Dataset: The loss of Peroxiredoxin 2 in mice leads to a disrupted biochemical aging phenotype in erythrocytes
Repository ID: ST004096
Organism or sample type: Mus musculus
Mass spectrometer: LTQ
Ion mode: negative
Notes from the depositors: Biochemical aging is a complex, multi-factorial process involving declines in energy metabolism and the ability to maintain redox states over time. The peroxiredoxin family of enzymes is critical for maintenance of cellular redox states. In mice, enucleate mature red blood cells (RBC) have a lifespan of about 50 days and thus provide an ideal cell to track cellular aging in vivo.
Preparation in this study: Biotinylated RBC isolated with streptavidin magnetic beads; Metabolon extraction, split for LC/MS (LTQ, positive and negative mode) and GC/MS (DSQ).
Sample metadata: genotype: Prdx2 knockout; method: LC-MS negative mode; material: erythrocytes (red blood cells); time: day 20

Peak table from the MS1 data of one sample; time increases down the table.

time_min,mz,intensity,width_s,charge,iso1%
5.40,527.4,7.7e3,1,-,-
5.40,529.4,5.6e3,2,-,-
5.40,616.3,5.4e3,4,-,-
5.40,555.3,4.6e3,3,-,-
5.40,573.6,4.2e3,2,-,-
5.40,617.6,3.9e3,3,-,-
5.40,307.2,8.3e3,5,-,-
5.40,468.3,7.3e3,3,-,-
5.40,413.1,7.2e3,3,-,-
5.40,369.2,7.1e3,6,-,-
5.40,393.5,5.4e3,2,-,-
5.40,308.3,3.1e3,5,-,-
5.40,170.2,2.6e3,3,-,-
5.40,139.2,2.5e3,2,-,-
5.41,368.3,1.1e4,3,-,-
5.41,506.8,9.6e3,3,-,-
5.41,464.8,8.2e3,2,-,-
5.41,410.5,7.8e3,8,-,-
5.41,108.0,6.7e3,3,-,-
5.41,532.4,4.1e3,6,-,-
5.41,558.5,3.8e3,3,-,-
5.41,547.3,3.5e3,4,-,-
5.41,382.3,3.5e3,4,-,-
5.42,860.0,1.1e4,6,-,-
5.42,843.7,1.1e4,6,-,-
5.42,870.1,9.4e3,3,-,-
5.42,579.2,5.8e3,4,-,-
5.42,310.5,5.5e3,7,-,-
5.42,836.6,4.9e3,6,-,-
5.42,695.3,4.0e3,5,-,-
5.42,597.4,3.8e3,3,-,-
5.42,176.1,2.2e3,3,-,-
5.42,235.2,1.2e4,2,-,-
5.42,518.5,1.2e4,9,-,-
5.42,653.4,1.0e4,2,-,-
5.42,342.6,1.0e4,3,-,-
5.42,661.6,7.5e3,2,-,-
5.42,390.3,7.5e3,6,-,-
5.42,528.4,6.3e3,5,-,-
5.42,820.3,6.3e3,4,1,51
5.42,526.7,6.3e3,6,-,-
5.42,260.2,5.3e3,6,-,-
5.42,764.4,4.8e3,2,-,-
5.42,566.6,4.3e3,12,-,-
5.42,796.5,3.3e3,5,-,-
5.42,889.2,3.2e3,4,-,-
5.42,118.2,2.9e3,5,-,-
5.42,752.6,2.5e3,3,-,-
5.42,788.6,2.3e3,3,-,-
5.42,735.3,2.1e3,2,-,-
5.43,845.1,1.1e4,5,-,-
5.43,451.4,1.1e4,2,-,-
5.43,588.5,1.1e4,4,1,37
5.43,357.4,9.9e3,4,-,-
5.43,884.3,7.0e3,2,-,-
5.43,499.3,6.9e3,2,-,-
5.43,111.1,6.0e3,6,-,-
5.43,358.3,5.9e3,3,-,-
5.43,421.7,5.3e3,3,-,-
5.43,818.2,5.2e3,3,-,-
5.43,608.8,4.4e3,4,-,-
5.43,742.4,4.2e3,1,-,-
5.43,226.2,4.0e3,3,-,-
5.43,142.2,2.5e3,5,-,-
5.43,348.5,1.3e4,2,-,-
5.43,582.5,1.2e4,1,1,39
5.43,337.3,1.1e4,5,-,-
5.43,636.9,1.1e4,3,-,-
5.43,374.5,8.6e3,14,-,-
5.43,376.7,8.1e3,3,-,-
5.43,500.5,7.8e3,4,-,-
5.43,432.4,7.3e3,3,-,-
5.43,862.1,6.9e3,3,-,-
5.43,738.5,6.3e3,5,-,-
5.43,667.8,6.0e3,4,-,-
5.43,385.3,5.6e3,3,-,-
5.43,533.4,5.5e3,6,-,-
5.43,793.7,5.5e3,4,-,-
5.43,452.4,5.3e3,4,-,-
5.43,700.8,5.1e3,3,-,-
5.43,263.3,4.2e3,6,-,-
5.43,812.5,3.9e3,4,-,-
5.43,672.5,3.8e3,4,-,-
5.43,262.4,3.5e3,7,-,-
5.43,336.4,3.5e3,2,-,-
5.43,725.1,3.1e3,3,-,-
5.43,264.4,3.0e3,4,-,-
5.43,537.3,3.0e3,3,-,-
5.44,356.1,8.9e3,4,-,-
5.44,448.4,8.5e3,11,-,-
5.44,498.1,5.2e3,4,-,-
5.44,623.3,5.2e3,2,-,-
5.44,690.0,4.1e3,5,-,-
5.44,837.5,4.0e3,6,-,-
5.44,716.0,4.0e3,4,-,-
5.44,927.5,3.6e3,2,-,-
5.44,627.3,3.2e3,6,-,-
5.44,751.4,2.6e3,3,-,-
5.45,316.5,1.3e4,6,-,-
5.45,457.4,1.1e4,6,1,49
5.45,478.1,1.0e4,3,-,-
5.45,387.3,7.3e3,4,-,-
5.45,516.2,5.7e3,3,-,-
5.45,549.3,5.6e3,3,-,-
5.45,462.4,5.6e3,4,-,-
5.45,722.4,5.5e3,3,-,-
5.45,495.4,4.9e3,4,-,-
5.45,223.2,4.9e3,9,-,-
5.45,714.5,3.4e3,3,-,-
5.45,236.3,3.2e3,3,-,-
5.45,860.5,1.3e4,6,-,-
5.45,367.3,1.1e4,5,-,-
5.45,471.3,1.1e4,3,-,-
5.45,414.2,9.3e3,3,-,-
5.45,425.3,9.0e3,7,-,-
5.45,520.7,8.8e3,4,-,-
5.45,431.3,7.6e3,11,-,-
5.45,408.7,6.4e3,3,-,-
5.45,194.2,5.4e3,3,-,-
5.45,245.2,4.7e3,8,-,-
5.45,611.4,3.9e3,3,-,-
5.45,778.6,3.8e3,5,-,-
5.45,391.2,3.6e3,3,-,-
5.46,638.6,7.0e3,9,-,-
5.46,412.5,6.5e3,8,-,-
5.46,610.6,6.1e3,6,-,-
5.46,508.4,6.0e3,6,-,-
5.46,805.3,5.1e3,5,-,-
5.46,388.6,4.6e3,2,-,-
5.46,682.7,4.5e3,5,-,-
5.46,628.5,4.5e3,3,-,-
5.46,640.6,3.3e3,2,-,-
5.46,656.4,2.7e3,4,-,-
5.47,662.0,1.2e4,2,-,-
5.47,400.6,9.9e3,2,-,-
5.47,664.4,9.5e3,3,-,-
5.47,320.5,9.1e3,5,-,-
5.47,665.5,9.0e3,3,-,-
5.47,666.6,8.9e3,6,-,-
5.47,413.4,8.7e3,3,-,-
5.47,442.2,8.2e3,7,-,-
5.47,321.3,8.1e3,3,-,-
5.47,677.9,8.0e3,3,-,-
5.47,174.3,7.1e3,4,-,-
5.47,794.1,5.9e3,2,-,-
5.47,231.2,5.6e3,2,-,-
5.47,276.2,5.5e3,4,-,-
5.47,737.4,5.2e3,5,-,-
5.47,684.6,4.3e3,8,-,-
5.47,556.5,4.1e3,4,-,-
5.47,621.4,4.1e3,2,-,-
5.47,888.5,2.3e3,3,-,-
5.47,870.0,1.2e4,2,-,-
5.47,386.7,1.2e4,1,-,-
5.47,522.4,1.0e4,4,-,-
5.47,506.6,9.0e3,3,-,-
5.47,442.6,8.0e3,12,-,-
5.47,464.3,6.9e3,9,-,-
5.47,460.6,6.8e3,5,-,-
5.47,302.3,6.6e3,2,-,-
5.47,296.5,6.1e3,2,-,-
5.47,746.5,5.0e3,7,1,56
5.47,450.6,4.5e3,6,-,-
5.47,370.5,3.6e3,3,-,-
5.47,265.2,3.0e3,3,-,-
5.48,637.5,1.3e4,7,-,-
5.48,584.2,1.1e4,4,-,-
5.48,529.2,9.6e3,2,-,-
5.48,573.4,8.8e3,3,-,-
5.48,136.2,7.5e3,2,-,-
5.48,663.6,7.1e3,3,-,-
5.48,430.1,6.5e3,4,-,-
5.48,709.6,6.5e3,3,-,-
5.48,558.3,5.1e3,4,-,-
5.48,724.5,3.8e3,3,-,-
5.48,493.7,3.4e3,2,-,-
5.48,137.2,1.2e4,2,-,-
5.48,861.5,9.9e3,4,-,-
5.48,418.4,9.7e3,5,-,-
5.48,523.4,8.6e3,5,-,-
5.48,553.4,7.1e3,5,-,-
5.48,616.5,6.8e3,3,-,-
5.48,393.1,6.5e3,5,-,-
5.48,548.6,6.3e3,3,-,-
5.48,540.6,4.5e3,2,-,-
5.48,712.2,4.3e3,4,-,-
5.48,210.2,3.3e3,7,-,-
5.48,130.2,3.0e3,6,-,-
5.49,454.4,9.4e3,4,-,-
5.49,578.4,8.9e3,1,-,-
5.49,810.5,8.7e3,6,-,-
5.49,919.6,8.4e3,3,-,-
5.49,499.8,7.8e3,5,-,-
5.49,871.4,6.9e3,4,-,-
5.49,701.3,6.8e3,6,-,-
5.49,904.8,5.9e3,2,-,-
5.49,358.6,5.8e3,5,-,-
5.49,596.3,5.7e3,6,-,-
5.49,487.5,5.4e3,3,-,-
5.49,594.3,5.2e3,2,-,-
5.49,700.5,5.1e3,4,-,-
5.49,598.9,2.7e3,4,-,-
5.50,804.7,1.2e4,3,-,-
5.50,342.8,1.2e4,1,-,-
5.50,225.2,8.9e3,4,-,-
5.50,338.5,8.6e3,2,-,-
5.50,736.4,6.8e3,5,-,-
5.50,435.2,6.8e3,5,-,-
5.50,878.3,5.5e3,5,-,-
5.50,557.5,5.4e3,6,-,-
5.50,742.3,5.3e3,3,-,-
5.50,193.2,5.2e3,5,-,-
5.50,821.3,4.3e3,7,-,-
5.50,695.6,4.3e3,2,-,-
5.50,716.4,4.3e3,3,-,-
5.50,524.7,4.0e3,5,-,-
5.50,262.2,3.9e3,2,-,-
5.50,585.4,3.9e3,5,-,-
5.50,732.3,3.9e3,3,-,-
5.50,908.4,3.7e3,2,-,-
5.50,681.4,3.7e3,3,-,-
5.51,772.0,1.3e4,5,-,-
5.51,412.0,1.2e4,2,1,40
5.51,507.4,1.1e4,3,-,-
5.51,758.9,9.1e3,3,-,-
5.51,666.9,6.8e3,4,-,-
5.51,639.5,5.9e3,2,-,-
5.51,556.2,5.8e3,2,-,-
5.51,195.2,5.0e3,8,-,-
5.51,545.5,3.6e3,3,-,-
5.51,697.4,3.4e3,5,-,-
5.51,856.4,3.3e3,5,-,-
5.51,170.2,2.4e3,4,-,-
5.51,678.7,1.1e4,7,-,-
5.51,355.1,1.0e4,6,-,-
5.51,653.1,9.5e3,5,-,-
5.51,506.2,8.3e3,2,-,-
5.51,659.6,7.5e3,7,-,-
5.51,152.2,6.9e3,5,-,-
5.51,382.3,6.1e3,4,-,-
5.51,128.3,4.7e3,6,-,-
5.51,702.5,4.2e3,4,-,-
5.51,748.4,3.8e3,1,-,-
5.51,764.9,3.6e3,3,-,-
5.51,226.2,3.3e3,3,-,-
5.51,156.2,3.3e3,6,-,-
5.51,806.3,2.6e3,5,-,-
5.52,377.3,9.0e3,1,-,-
5.52,438.4,8.4e3,6,-,-
5.52,228.3,7.9e3,5,-,-
5.52,815.2,7.6e3,3,-,-
5.52,433.4,7.5e3,3,1,42
5.52,611.0,7.1e3,3,-,-
5.52,564.5,6.9e3,3,-,-
5.52,465.3,6.5e3,3,-,-
5.52,527.3,5.3e3,5,-,-
5.52,144.3,5.3e3,4,-,-
5.52,899.3,4.6e3,3,-,-
5.52,662.7,1.2e4,7,-,-
5.52,343.2,8.5e3,2,-,-
5.52,356.4,8.0e3,6,-,-
5.52,691.0,7.9e3,2,-,-
5.52,651.8,7.4e3,7,-,-
5.52,354.2,7.4e3,3,-,-
5.52,424.4,7.4e3,3,-,-
5.52,632.5,6.5e3,9,-,-
5.52,688.1,6.5e3,5,-,-
5.52,188.2,6.4e3,7,-,-
5.52,228.5,6.0e3,3,-,-
5.52,710.3,5.9e3,3,-,-
5.52,387.9,5.6e3,3,-,-
5.52,443.4,4.8e3,2,-,-
5.52,806.1,4.7e3,6,-,-
5.52,600.3,4.3e3,1,-,-
5.52,813.7,4.0e3,3,-,-
5.52,921.3,3.7e3,4,-,-
5.52,581.3,2.9e3,5,-,-
5.52,933.8,2.8e3,5,-,-
5.53,857.5,9.8e3,5,-,-
5.53,457.3,7.7e3,5,-,-
5.53,626.9,6.6e3,2,-,-
5.53,498.3,5.4e3,2,-,-
5.53,706.6,5.2e3,4,-,-
5.53,704.0,4.6e3,4,-,-
5.53,431.6,4.2e3,3,-,-
5.53,681.9,4.0e3,3,-,-
5.53,598.4,2.7e3,3,-,-
5.54,862.0,1.2e4,6,-,-
5.54,621.6,1.0e4,1,1,63
5.54,721.8,8.6e3,5,-,-
5.54,296.4,7.0e3,3,-,-
5.54,763.5,6.6e3,13,-,-
5.54,882.2,6.3e3,3,-,-
5.54,607.3,5.8e3,5,-,-
5.54,618.1,5.6e3,4,-,-
5.54,840.0,4.9e3,8,-,-
5.54,688.8,4.7e3,3,-,-
5.54,629.4,3.7e3,3,-,-
5.54,896.6,3.5e3,3,-,-
5.54,201.2,9.0e3,5,-,-
5.54,535.5,8.9e3,3,-,-
5.54,620.7,8.2e3,5,-,-
5.54,428.2,5.4e3,4,-,-
5.54,894.3,5.3e3,4,-,-
5.54,550.8,5.0e3,2,-,-
5.54,903.7,4.9e3,5,-,-
5.54,617.4,4.9e3,6,-,-
5.54,493.4,4.4e3,5,-,-
5.54,287.4,3.9e3,5,-,-
5.54,508.8,3.2e3,3,-,-
5.54,236.5,2.1e3,3,-,-
5.55,876.6,1.3e4,6,-,-
5.55,325.4,1.1e4,14,-,-
5.55,722.7,7.8e3,6,-,-
5.55,292.2,6.6e3,4,-,-
5.55,694.6,6.5e3,5,-,-
5.55,595.0,5.4e3,5,-,-
5.55,583.3,4.7e3,2,-,-
5.55,887.3,4.6e3,4,-,-
5.55,751.7,4.2e3,8,-,-
5.55,705.6,2.6e3,2,-,-
5.55,692.9,1.2e4,7,-,-
5.55,397.1,9.3e3,7,-,-
5.55,394.3,7.5e3,3,-,-
5.55,654.7,6.4e3,2,-,-
5.55,273.3,5.5e3,6,-,-
5.55,579.6,4.8e3,4,-,-
5.55,612.2,3.0e3,4,-,-
5.56,219.3,8.0e3,5,-,-
5.56,323.3,7.6e3,3,-,-
5.56,327.4,7.5e3,4,-,-
5.56,818.5,6.7e3,5,-,-
5.56,168.2,6.0e3,5,-,-
5.56,237.2,4.0e3,4,-,-
5.56,696.4,4.0e3,4,-,-
5.56,412.5,3.6e3,4,-,-
5.56,139.2,2.9e3,5,-,-
5.56,226.2,2.5e3,3,-,-
5.57,208.2,1.3e4,4,-,-
5.57,830.9,1.3e4,4,-,-
5.57,373.4,1.1e4,15,-,-
5.57,677.9,9.4e3,3,-,-
5.57,478.4,8.4e3,5,-,-
5.57,817.7,7.8e3,2,-,-
5.57,471.2,6.7e3,5,-,-
5.57,280.4,6.4e3,2,-,-
5.57,309.4,4.9e3,5,-,-
5.57,505.1,4.1e3,4,-,-
5.57,771.1,3.3e3,4,-,-
5.57,673.5,2.9e3,5,-,-
5.57,307.3,1.3e4,3,1,33
5.57,506.3,1.2e4,4,-,-
5.57,507.1,8.6e3,2,-,-
5.57,593.7,8.4e3,3,-,-
5.57,387.3,6.9e3,3,-,-
5.57,668.9,6.8e3,6,-,-
5.57,680.7,5.4e3,5,-,-
5.57,623.5,5.0e3,6,-,-
5.57,456.3,4.6e3,3,-,-
5.57,615.2,4.3e3,3,-,-
5.57,723.1,4.2e3,3,-,-
5.57,684.1,4.2e3,3,-,-
5.57,596.5,4.1e3,2,-,-
5.57,385.5,4.0e3,3,-,-
5.57,609.5,3.9e3,3,-,-
5.57,538.3,3.8e3,3,-,-
5.57,793.5,3.5e3,5,-,-
5.57,194.3,3.5e3,4,-,-
5.57,196.2,2.7e3,2,-,-
5.58,848.3,1.2e4,8,1,59
5.58,815.6,8.5e3,6,-,-
5.58,583.8,7.7e3,3,-,-
5.58,376.3,7.0e3,4,-,-
5.58,623.9,4.1e3,5,-,-
5.58,126.2,3.1e3,9,-,-
5.59,654.1,1.2e4,3,-,-
5.59,174.3,9.0e3,3,-,-
5.59,499.7,8.9e3,2,-,-
5.59,465.4,6.6e3,3,-,-
5.59,643.6,5.1e3,4,-,-
5.59,682.5,5.0e3,4,-,-
5.59,114.2,4.9e3,10,-,-
5.59,624.8,4.4e3,6,-,-
5.59,605.6,3.9e3,4,-,-
5.59,464.3,7.5e3,8,-,-
5.59,310.7,7.0e3,5,-,-
5.59,508.4,6.1e3,2,-,-
5.59,729.5,6.0e3,2,1,66
5.59,422.5,5.5e3,4,-,-
5.59,854.2,5.1e3,4,-,-
5.59,881.4,4.8e3,2,-,-
5.59,160.2,4.2e3,4,-,-
5.59,707.6,3.8e3,5,-,-
5.60,794.0,1.1e4,1,1,23
5.60,390.8,6.8e3,4,-,-
5.60,644.8,4.8e3,4,-,-
5.60,837.7,4.2e3,2,-,-
5.60,223.1,3.6e3,3,-,-
5.60,294.4,3.1e3,3,-,-
5.61,772.4,9.6e3,3,-,-
